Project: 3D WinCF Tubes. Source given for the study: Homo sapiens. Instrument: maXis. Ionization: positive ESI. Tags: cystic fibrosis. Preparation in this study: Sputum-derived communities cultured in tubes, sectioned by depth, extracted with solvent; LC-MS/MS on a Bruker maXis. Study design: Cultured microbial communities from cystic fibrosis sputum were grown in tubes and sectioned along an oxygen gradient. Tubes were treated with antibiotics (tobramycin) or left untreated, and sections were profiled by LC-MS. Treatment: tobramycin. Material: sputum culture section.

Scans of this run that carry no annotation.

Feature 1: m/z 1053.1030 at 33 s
922.011 1000, 923.012 163, 220.035 133, 132.099 99, 924.021 95, 204.040 86, 913.924 55, 879.208 54, 906.380 54, 921.908 50,
226.022 46, 138.088 43

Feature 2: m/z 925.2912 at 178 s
922.010 1000, 923.011 315, 340.098 166, 925.290 117, 328.115 97, 586.198 91, 342.099 66, 587.217 63, 772.187 60, 369.029 60,
460.713 55, 568.163 55, 316.149 54, 319.136 53, 904.358 53, 469.138 52, 723.343 52, 921.678 52, 468.812 51, 732.315 50,
775.605 49, 341.106 49, 204.083 48, 295.107 48, 346.122 47, 709.065 47, 921.892 47, 344.198 46

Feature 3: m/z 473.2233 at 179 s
229.154 1000, 245.078 242, 229.116 199, 189.085 188, 463.739 182, 154.048 180, 230.155 180, 217.078 173, 446.195 147, 199.065 136,
116.072 130, 388.095 130, 241.094 128, 242.116 126, 357.095 125, 242.184 123, 206.102 121, 216.089 121, 440.715 121, 157.061 119,
168.121 117, 173.088 117, 188.979 117, 234.765 115, 201.125 113, 230.131 113, 93.039 110, 133.078 110

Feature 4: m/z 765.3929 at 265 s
302.150 1000, 226.158 278, 555.299 262, 303.154 205, 464.252 121, 254.146 112, 365.183 104, 155.079 95, 436.262 95, 556.310 91,
205.098 85, 496.874 83, 139.089 79, 437.269 79, 360.224 78, 172.101 76, 159.093 68, 345.209 67, 300.097 66, 227.152 65,
304.167 64, 316.182 64, 602.031 64, 309.167 63, 119.999 61, 270.192 61, 500.777 61, 644.752 61

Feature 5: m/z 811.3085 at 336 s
425.136 1000, 426.141 320, 428.133 143, 427.141 118, 208.004 115, 523.183 96, 254.279 92, 429.178 92, 135.002 89, 389.024 88,
676.125 88, 585.350 86, 210.964 79, 184.070 76, 575.203 76, 675.266 75, 599.166 72, 271.023 70, 527.913 70, 629.055 70,
267.279 69, 409.155 69, 573.955 69, 133.085 67, 177.057 67, 393.964 67, 571.006 67, 579.009 66

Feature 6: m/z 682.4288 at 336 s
409.164 1000, 410.164 284, 336.216 144, 296.267 142, 513.205 140, 61.978 126, 663.153 124, 91.051 122, 294.104 122, 462.832 120,
298.968 117, 313.283 115, 451.117 113, 486.866 111, 523.306 111, 548.978 109, 174.978 106, 415.870 106, 589.966 106, 151.041 104,
374.264 104, 518.058 104, 597.930 104, 317.069 102, 449.156 102, 271.160 98, 344.120 98, 423.183 98

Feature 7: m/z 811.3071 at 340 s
425.138 1000, 426.140 305, 427.138 102, 184.075 36, 428.146 35, 409.164 31, 415.676 22, 430.324 22, 307.923 22, 610.100 22,
663.246 20

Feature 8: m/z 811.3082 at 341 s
425.138 1000, 426.140 148, 427.139 138, 184.076 92, 409.161 67, 241.115 65, 279.116 52, 425.205 48, 569.554 47, 425.900 46,
428.133 44, 207.997 44, 420.219 44, 111.031 43, 512.999 43, 394.865 42, 107.963 41, 325.926 40, 343.988 40, 410.162 40,
103.051 40, 426.306 40, 331.071 39, 681.149 38, 322.883 37, 755.050 37, 665.802 36, 247.050 35

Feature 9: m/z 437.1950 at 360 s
437.195 1000, 303.115 113, 172.101 108, 145.052 96, 316.878 96, 299.171 92, 184.074 86, 136.106 85, 124.028 82, 107.081 81,
132.046 81, 136.086 81, 170.018 81, 237.113 81, 240.119 81, 135.081 78, 397.416 77, 373.150 76, 233.093 74, 98.099 73,
336.030 73, 99.042 69, 319.012 69, 356.187 65, 119.082 64, 158.925 64, 137.956 61, 304.124 61

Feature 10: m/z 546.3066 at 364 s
119.084 1000, 132.100 406, 437.197 333, 135.082 276, 438.196 236, 511.112 169, 182.951 166, 259.068 160, 266.944 150, 166.032 141,
263.061 141, 136.055 133, 471.171 132, 291.122 130, 489.132 126, 129.052 124, 131.018 124, 170.945 119, 128.978 115, 233.081 114,
388.883 114, 219.975 112, 120.087 110, 187.014 110, 108.102 108, 124.989 108, 133.129 106, 359.232 104

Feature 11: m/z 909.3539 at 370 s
437.193 1000, 438.198 372, 491.139 165, 495.153 130, 592.900 74, 496.152 73, 436.971 72, 497.303 72, 776.884 69, 439.201 68,
416.214 65, 762.221 65, 492.134 64, 565.310 64, 907.427 64, 355.223 61, 499.165 61, 630.566 61, 657.120 61, 891.171 61,
237.226 60, 497.152 60, 454.160 58, 365.308 57, 472.192 56, 473.165 56, 534.165 56, 819.016 56

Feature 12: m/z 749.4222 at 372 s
437.192 1000, 184.069 252, 438.202 252, 605.550 192, 439.198 175, 365.008 146, 333.172 142, 367.808 137, 396.196 131, 184.095 121,
240.082 117, 459.928 117, 607.681 117, 453.173 113, 230.131 112, 610.816 112, 443.310 108, 459.267 108, 383.145 106, 397.222 106,
437.129 106, 551.132 106, 416.198 104, 527.789 104, 311.192 98, 316.167 98, 364.233 96, 437.708 94

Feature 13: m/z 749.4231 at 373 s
437.195 1000, 438.199 372, 439.204 120, 142.944 93, 338.163 86, 184.074 83, 417.213 81, 294.902 79, 98.947 75, 343.137 74,
362.922 68, 455.169 68, 334.207 66, 337.166 65, 611.018 65, 436.274 64, 159.108 63, 197.132 63, 139.152 61, 502.049 61,
437.304 59, 496.196 59, 335.222 58, 437.246 56, 116.051 55, 256.102 55, 606.548 55, 161.092 50

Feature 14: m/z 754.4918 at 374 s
437.196 1000, 438.197 449, 127.037 102, 636.024 75, 633.375 70, 500.051 66, 135.951 65, 618.846 64, 422.663 63, 140.078 61,
527.174 59, 228.034 58, 293.208 58, 413.183 58, 646.282 58, 513.278 57, 391.750 56, 513.133 55, 624.347 55, 319.157 54,
388.828 53, 184.065 51, 289.702 51, 339.959 51, 439.197 51, 335.062 50, 375.947 50, 658.814 50

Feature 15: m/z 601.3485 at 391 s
323.160 1000, 322.275 296, 324.166 178, 282.276 102, 324.281 67, 339.296 66, 325.162 57, 528.256 54, 155.104 50, 567.094 47,
152.101 46, 166.098 46, 300.286 46, 193.045 45, 542.332 45, 435.212 44, 513.111 44, 293.218 42, 171.103 41, 264.278 41,
340.295 40, 277.710 39, 321.167 39, 239.233 38, 284.288 38, 398.162 38, 335.149 37, 339.248 37

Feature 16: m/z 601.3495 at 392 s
323.160 1000, 322.272 432, 324.165 192, 282.279 180, 323.278 158, 282.344 135, 483.705 133, 475.209 123, 159.120 121, 147.983 117,
180.956 117, 460.087 116, 352.288 114, 262.085 112, 371.152 109, 283.283 107, 422.247 89, 322.315 87, 325.256 87, 337.267 85,
467.140 84, 179.081 80, 281.986 80, 397.163 80, 563.229 80, 404.130 78, 113.092 75, 539.140 75

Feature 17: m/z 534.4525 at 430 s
242.283 1000, 184.088 173, 264.262 151, 101.068 129, 335.302 105, 253.129 100, 331.252 100, 137.094 96, 213.908 91, 413.288 91,
144.084 89, 293.171 88, 339.182 88, 119.047 86, 173.098 86, 334.194 86, 423.182 86, 317.207 85, 468.524 85, 479.338 85,
189.129 83, 199.130 82, 243.286 82, 420.945 82, 231.085 77, 343.232 74, 306.000 72, 331.212 72

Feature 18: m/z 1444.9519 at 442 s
482.326 1000, 963.644 349, 483.330 265, 964.638 236, 504.309 76, 464.318 65, 481.870 51, 643.525 48, 392.415 47, 534.266 44,
798.535 43, 354.242 43, 482.262 42, 842.489 42, 952.672 42, 661.418 41, 963.402 41, 465.319 40, 527.273 39, 196.003 39,
295.219 39, 967.667 39, 850.505 38, 703.563 37, 773.740 37, 809.572 37, 341.308 36, 965.641 35

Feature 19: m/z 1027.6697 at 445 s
546.355 1000, 547.359 229, 487.283 163, 548.361 113, 429.985 64, 53.024 60, 524.370 57, 525.454 56, 726.549 55, 504.332 52,
104.106 51, 877.016 50, 1002.684 49, 467.771 47, 324.109 46, 897.092 45, 569.335 44, 546.470 42, 560.029 41, 632.509 41,
939.009 41, 205.090 40, 526.393 39, 547.209 39, 550.087 38, 549.378 37, 702.406 37, 735.314 36

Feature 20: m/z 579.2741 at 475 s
579.273 1000, 184.071 183, 395.350 138, 99.040 101, 561.260 98, 562.267 97, 117.961 95, 119.095 91, 428.124 89, 437.189 89,
160.885 86, 274.101 86, 191.084 84, 490.395 83, 86.094 82, 294.158 82, 280.266 80, 519.294 80, 93.066 75, 424.390 75,
406.875 72, 575.403 72, 120.087 71, 438.302 69, 456.159 69, 531.239 69, 576.414 68, 229.086 64

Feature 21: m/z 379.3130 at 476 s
379.312 1000, 182.083 301, 195.093 74, 183.085 73, 184.069 60, 209.109 47, 181.885 43, 136.936 41, 169.074 41, 334.916 41,
53.053 40, 110.099 39, 184.091 39, 264.178 39, 161.117 39, 113.094 38, 196.095 37, 261.281 37, 98.981 36, 189.138 36,
125.971 35, 290.214 35, 259.165 34, 321.114 34, 254.143 32, 355.174 31, 251.160 29, 217.080 28

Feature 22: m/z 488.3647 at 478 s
488.368 1000, 112.996 362, 108.087 341, 143.160 323, 243.141 284, 262.146 266, 179.070 240, 346.218 240, 150.089 236, 314.131 236,
140.075 231, 373.181 231, 444.399 231, 486.273 227, 315.122 218, 378.286 218, 245.799 214, 475.295 214, 147.029 210, 281.139 210,
216.129 196, 340.314 196, 124.997 192, 225.072 192, 226.937 192, 444.290 192, 395.164 183, 336.300 179

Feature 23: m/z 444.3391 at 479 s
444.338 1000, 184.071 258, 400.147 193, 366.228 185, 205.033 183, 114.062 175, 122.066 170, 425.336 157, 175.115 151, 237.937 151,
189.028 146, 442.745 146, 340.160 144, 140.068 141, 402.496 138, 378.212 131, 440.723 131, 283.263 128, 333.165 123, 399.269 123,
215.936 120, 261.122 120, 259.059 117, 303.207 115, 313.194 107, 427.359 107, 155.996 102, 344.268 102

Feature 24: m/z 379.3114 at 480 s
379.312 1000, 182.083 226, 195.091 91, 264.270 63, 183.096 51, 189.088 51, 118.873 50, 359.337 48, 190.924 47, 222.108 45,
287.264 43, 133.079 42, 135.079 40, 130.064 40, 208.144 39, 105.066 38, 139.962 38, 117.915 37, 99.060 34, 169.076 33,
184.076 33, 95.059 33, 195.123 33, 164.116 32, 237.147 32, 322.179 32, 185.129 31, 241.032 31

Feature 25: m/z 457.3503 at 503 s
457.352 1000, 184.074 159, 438.338 125, 163.048 91, 85.038 89, 187.011 80, 392.324 80, 155.071 79, 98.983 77, 144.079 77,
273.229 77, 182.102 73, 370.275 71, 210.082 69, 267.132 69, 368.300 69, 382.335 69, 417.087 69, 170.031 66, 234.123 66,
341.305 66, 378.305 66, 143.070 65, 268.010 64, 220.131 62, 298.278 61, 202.086 59, 324.915 59

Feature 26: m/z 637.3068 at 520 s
581.243 1000, 525.185 548, 393.087 507, 582.246 354, 637.299 286, 337.025 268, 526.180 202, 469.123 158, 583.263 129, 205.158 118,
239.053 111, 338.027 106, 141.065 102, 485.192 100, 237.171 99, 307.881 98, 184.069 96, 395.088 96, 453.480 95, 117.089 89,
427.352 89, 635.513 89, 525.459 88, 582.348 88, 621.400 87, 340.296 84, 393.157 84, 413.054 84

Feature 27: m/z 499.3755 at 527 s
236.127 1000, 190.122 370, 237.128 182, 181.123 180, 206.116 180, 218.118 177, 147.119 173, 163.109 167, 255.144 163, 254.140 155,
196.973 153, 310.203 148, 208.146 138, 180.080 136, 184.070 135, 209.116 131, 234.108 130, 180.137 121, 323.298 118, 152.106 116,
149.055 111, 349.760 109, 442.296 108, 444.308 108, 209.141 104, 150.065 101, 241.044 98, 158.965 96

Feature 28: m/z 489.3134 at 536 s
489.314 1000, 263.119 67, 192.060 63, 119.086 60, 154.083 58, 369.331 56, 346.259 55, 370.019 55, 201.052 54, 109.096 53,
138.055 51, 101.071 49, 118.026 49, 136.074 49, 142.025 49, 183.069 48, 261.149 48, 391.176 47, 161.097 47, 244.035 47,
333.143 47, 116.068 46, 227.134 46, 469.385 46, 307.117 45, 349.239 45, 367.153 45, 120.077 44

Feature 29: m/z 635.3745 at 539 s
635.377 1000, 632.416 874, 184.073 658, 463.239 634, 633.416 439, 251.092 432, 576.359 408, 403.209 401, 460.276 347, 515.328 316,
575.360 276, 572.394 219, 523.257 202, 339.286 197, 524.254 197, 516.338 195, 552.953 181, 526.256 178, 147.082 169, 573.394 169,
269.105 166, 211.045 161, 125.000 159, 463.281 157, 187.074 152, 525.272 152, 239.104 145, 523.286 145

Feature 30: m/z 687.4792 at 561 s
687.478 1000, 184.072 409, 685.455 302, 279.127 197, 333.204 136, 349.193 102, 177.115 96, 204.211 93, 446.182 93, 684.446 86,
173.093 84, 334.218 83, 389.223 78, 318.171 74, 445.185 74, 143.093 73, 227.092 73, 375.257 73, 461.371 73, 382.290 72,
502.954 72, 415.331 71, 684.619 71, 331.187 69, 369.263 69, 377.112 69, 417.311 69, 420.207 69

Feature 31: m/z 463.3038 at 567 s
463.304 1000, 351.180 519, 407.248 195, 195.091 155, 322.347 148, 101.074 136, 213.949 133, 295.312 133, 270.754 131, 461.225 131,
139.107 129, 326.310 127, 124.986 121, 296.118 119, 120.082 117, 254.146 117, 253.978 112, 62.950 106, 396.085 104, 460.372 104,
212.014 100, 278.111 100, 363.274 100, 182.051 97, 295.882 97, 440.298 97, 295.107 95, 461.327 93

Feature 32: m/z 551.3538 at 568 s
264.269 1000, 549.342 355, 252.267 286, 207.064 245, 551.358 217, 185.081 182, 225.076 148, 279.287 143, 265.273 139, 282.279 138,
380.212 131, 493.264 107, 253.145 99, 489.318 99, 412.385 90, 250.249 89, 278.288 89, 439.245 88, 437.210 86, 379.206 81,
133.065 78, 167.071 73, 86.096 71, 197.080 71, 262.184 69, 195.072 68, 162.055 67, 208.130 67

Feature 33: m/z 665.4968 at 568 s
665.496 1000, 495.271 406, 265.272 311, 607.387 256, 409.249 244, 663.536 214, 551.338 208, 184.070 206, 353.227 181, 521.513 168,
497.265 164, 251.131 153, 496.268 151, 158.094 147, 662.458 147, 503.497 145, 401.329 137, 663.463 137, 138.054 134, 193.142 130,
295.124 128, 134.073 124, 293.211 124, 509.416 124, 618.623 124, 95.084 122, 211.132 122, 241.152 122

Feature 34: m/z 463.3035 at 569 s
463.303 1000, 351.182 231, 141.052 197, 352.181 133, 142.053 116, 184.073 111, 155.056 108, 366.311 108, 181.046 106, 109.102 104,
109.067 103, 197.191 101, 113.059 100, 195.091 100, 105.066 96, 353.199 96, 352.053 95, 102.032 93, 138.061 93, 141.081 93,
159.067 93, 392.214 93, 357.140 90, 233.220 88, 312.192 88, 457.769 87, 407.276 85, 421.397 85

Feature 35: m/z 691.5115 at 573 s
691.513 1000, 689.492 265, 184.075 246, 688.483 202, 353.233 78, 409.257 68, 263.242 65, 125.097 63, 83.047 59, 101.065 57,
563.375 54, 689.125 54, 124.087 51, 230.147 51, 459.473 51, 550.510 50, 115.073 49, 414.303 49, 288.239 49, 211.097 48,
219.171 48, 252.760 48, 208.167 47, 534.414 47, 522.865 46, 546.364 46, 679.749 46, 251.198 45

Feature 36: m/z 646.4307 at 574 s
646.428 1000, 644.413 651, 223.097 301, 320.150 292, 584.383 263, 262.141 182, 283.120 182, 241.110 173, 535.305 147, 474.283 144,
184.072 126, 321.150 124, 159.079 123, 217.139 123, 302.141 105, 589.378 102, 585.400 98, 274.144 95, 376.208 95, 205.085 93,
317.168 92, 281.158 91, 586.406 89, 280.156 88, 234.152 87, 475.286 85, 217.118 83, 377.270 79

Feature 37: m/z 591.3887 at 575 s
591.388 1000, 479.262 275, 588.395 198, 480.268 154, 299.350 111, 558.262 111, 307.291 109, 184.077 105, 250.061 105, 589.426 103,
409.695 102, 423.366 102, 104.123 100, 173.022 95, 367.149 95, 225.153 92, 89.055 91, 187.095 91, 253.079 91, 365.388 89,
177.146 86, 481.272 86, 181.052 85, 588.465 85, 247.935 83, 545.383 83, 366.148 82, 461.262 82

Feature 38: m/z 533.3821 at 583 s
533.384 1000, 531.491 300, 195.097 169, 477.317 156, 531.344 137, 246.148 131, 155.111 129, 279.129 125, 127.026 122, 144.139 122,
279.285 118, 164.119 114, 495.346 114, 309.232 112, 266.253 108, 366.354 108, 264.265 106, 128.047 105, 227.110 105, 477.134 105,
193.062 103, 208.027 103, 239.165 103, 251.125 101, 125.133 99, 221.117 99, 261.114 99, 459.898 99

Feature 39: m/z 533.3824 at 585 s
533.384 1000, 531.348 104, 504.918 93, 339.294 84, 105.068 82, 145.100 77, 83.056 73, 194.093 72, 278.171 71, 384.334 70,
109.094 68, 184.141 67, 135.113 66, 394.335 66, 127.053 65, 164.112 65, 282.277 65, 340.289 65, 147.090 64, 246.154 64,
366.380 64, 179.070 63, 495.395 63, 159.110 61, 251.128 61, 85.088 59, 234.111 58, 257.210 58

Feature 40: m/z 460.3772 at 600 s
460.377 1000, 418.333 403, 124.090 191, 419.328 173, 309.137 158, 419.412 146, 149.044 141, 262.120 133, 147.114 127, 215.218 125,
85.077 121, 458.471 121, 162.050 114, 188.122 114, 335.171 98, 139.114 96, 318.937 96, 414.400 96, 280.123 94, 347.188 94,
125.080 91, 377.285 91, 235.048 87, 154.086 83, 420.329 81, 457.276 81, 399.801 79, 457.051 79

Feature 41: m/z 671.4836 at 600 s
671.480 1000, 669.472 481, 279.086 292, 353.162 243, 237.080 232, 409.221 226, 235.092 219, 333.200 215, 397.285 204, 297.094 200,
219.062 192, 335.221 181, 182.084 160, 340.291 157, 313.175 153, 395.172 153, 265.254 147, 502.307 147, 341.210 143, 87.043 140,
283.261 140, 355.189 140, 266.259 138, 344.164 136, 391.187 136, 250.244 134, 258.100 134, 529.074 134

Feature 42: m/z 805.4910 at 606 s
184.073 1000, 471.239 365, 415.173 222, 528.305 160, 527.298 131, 581.243 111, 472.245 109, 563.226 94, 86.096 91, 747.496 91,
146.980 85, 185.080 77, 284.000 77, 637.295 68, 125.003 63, 662.635 62, 155.012 59, 159.090 59, 675.351 58, 803.663 58,
416.187 57, 802.595 55, 731.406 52, 732.428 51, 749.508 51, 219.167 50, 619.319 49, 169.138 49

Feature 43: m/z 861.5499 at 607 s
415.176 1000, 527.301 932, 471.241 673, 581.239 364, 416.182 312, 528.304 273, 472.240 240, 563.227 237, 583.363 193, 731.411 178,
620.299 156, 184.072 150, 582.231 149, 637.301 139, 564.225 137, 163.109 120, 861.551 120, 858.628 118, 321.138 111, 675.352 101,
858.535 93, 788.471 83, 474.264 82, 725.564 81, 219.178 80, 787.469 80, 859.595 80, 803.475 79

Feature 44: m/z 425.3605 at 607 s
425.362 1000, 187.800 63, 408.464 61, 219.167 54, 172.092 51, 159.117 50, 58.985 47, 395.429 47, 404.673 44, 287.241 40,
277.259 37, 180.971 36, 187.033 33, 194.085 33, 160.097 32, 187.144 32, 208.827 32, 324.319 30, 365.235 29, 420.157 28,
420.300 27, 423.370 25, 270.136 23, 285.257 23, 192.077 22

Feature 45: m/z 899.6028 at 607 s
899.599 1000, 219.174 238, 756.566 189, 733.509 168, 220.148 159, 146.127 156, 257.139 156, 781.546 152, 517.320 150, 422.185 143,
726.550 143, 897.621 143, 153.114 138, 207.992 138, 405.167 133, 662.487 131, 772.380 131, 859.048 131, 707.620 129, 533.082 126,
870.488 126, 538.276 124, 263.048 122, 591.506 122, 603.572 122, 728.575 122, 540.289 119, 897.677 119

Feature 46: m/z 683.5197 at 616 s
308.151 1000, 251.092 601, 269.102 367, 325.166 230, 234.150 223, 262.141 162, 306.133 161, 101.069 158, 307.157 135, 309.154 134,
290.138 133, 223.098 123, 272.127 107, 187.076 105, 244.134 104, 280.157 90, 519.362 85, 184.959 84, 233.078 78, 364.213 78,
628.453 70, 288.000 69, 215.076 68, 207.139 67, 207.159 66, 253.801 65, 278.148 65, 113.058 63

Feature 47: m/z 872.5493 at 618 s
872.557 1000, 184.073 369, 812.525 245, 372.187 239, 390.188 210, 313.090 208, 344.182 191, 813.540 191, 616.501 181, 283.995 178,
813.597 178, 391.197 174, 725.559 172, 162.101 166, 571.478 164, 185.076 160, 806.568 160, 374.192 156, 431.224 147, 811.618 145,
792.586 141, 768.559 139, 579.518 137, 97.101 135, 373.178 133, 758.579 131, 215.032 129, 295.086 127

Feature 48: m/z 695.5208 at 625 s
320.150 1000, 321.154 173, 302.139 125, 274.144 106, 256.132 103, 394.223 102, 376.216 76, 640.458 75, 257.144 69, 292.152 61,
284.129 59, 692.469 57, 174.146 55, 246.152 55, 303.149 53, 322.161 51, 588.350 50, 358.196 43, 144.080 40, 693.530 39,
221.135 38, 377.216 38, 264.265 37, 223.836 37, 230.156 36, 257.118 36, 258.842 36, 245.235 35

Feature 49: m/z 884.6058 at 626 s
884.608 1000, 880.492 92, 305.985 89, 322.034 86, 104.108 85, 882.626 82, 633.335 69, 251.113 63, 881.674 63, 118.088 62,
335.109 62, 633.525 62, 210.111 61, 285.022 61, 89.059 60, 140.071 59, 627.526 59, 466.144 58, 816.517 58, 604.555 57,
226.946 56, 772.454 56, 147.109 55, 780.546 55, 138.108 54, 424.206 53, 525.172 53, 137.129 52

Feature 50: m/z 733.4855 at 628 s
733.484 1000, 184.073 709, 279.088 242, 673.472 211, 589.537 132, 674.503 130, 621.360 128, 279.229 118, 166.067 114, 591.511 114,
185.078 104, 125.071 100, 561.352 100, 275.201 94, 295.315 94, 297.245 93, 730.515 93, 247.246 91, 280.103 90, 235.094 88,
571.385 88, 622.368 88, 179.946 87, 148.988 85, 620.948 84, 62.021 83, 145.098 83, 221.132 83

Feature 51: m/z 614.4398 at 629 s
614.440 1000, 502.315 375, 390.186 149, 503.320 100, 111.046 62, 612.635 62, 104.101 59, 372.174 57, 206.146 56, 277.121 55,
81.067 52, 219.100 51, 311.316 51, 411.294 51, 492.391 49, 397.681 48, 544.478 48, 93.067 47, 241.078 47, 566.582 47,
611.809 47, 611.372 46, 320.152 45, 339.310 45, 611.632 45, 245.039 43, 255.233 43, 421.809 43
